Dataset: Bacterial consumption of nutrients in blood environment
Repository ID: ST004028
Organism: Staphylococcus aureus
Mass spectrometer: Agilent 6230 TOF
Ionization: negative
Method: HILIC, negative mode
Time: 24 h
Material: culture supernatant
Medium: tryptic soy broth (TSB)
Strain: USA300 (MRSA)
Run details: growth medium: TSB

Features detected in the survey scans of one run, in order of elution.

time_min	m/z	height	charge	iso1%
4.20	538.224	1.1e4	-	-
4.20	331.088	9.9e3	-	-
4.20	413.198	9.5e3	-	-
4.20	452.147	9.2e3	-	-
4.20	405.115	8.5e3	-	-
4.20	566.279	6.6e3	-	-
4.20	440.173	5.8e3	-	-
4.22	378.176	4.5e4	-	-
4.22	485.256	4.4e4	-	-
4.22	289.124	2.3e4	-	-
4.22	166.017	2.2e4	-	-
4.22	499.198	2.1e4	-	-
4.22	180.063	1.6e4	-	-
4.22	416.160	1.6e4	-	-
4.22	486.250	1.5e4	-	-
4.22	94.924	1.5e4	-	-
4.22	194.933	1.3e4	-	-
4.22	300.038	1.2e4	-	-
4.22	594.289	1.1e4	1	52
4.22	308.099	1.1e4	-	-
4.22	427.209	1.1e4	-	-
4.22	345.182	1.1e4	-	-
4.22	547.229	9.9e3	-	-
4.22	746.408	9.7e3	-	-
4.22	736.454	9.3e3	-	-
4.22	602.291	9.1e3	-	-
4.22	65.999	9.0e3	-	-
4.22	182.038	9.0e3	-	-
4.22	438.216	8.6e3	-	-
4.22	271.079	8.5e3	-	-
4.22	592.289	8.2e3	-	-
4.22	510.244	8.2e3	-	-
4.22	268.901	7.2e3	-	-
4.22	560.288	7.0e3	-	-
4.22	290.121	6.9e3	-	-
4.22	654.311	6.7e3	-	-
4.22	585.246	6.7e3	-	-
4.22	232.056	6.5e3	-	-
4.22	269.064	6.3e3	-	-
4.22	432.195	5.7e3	-	-
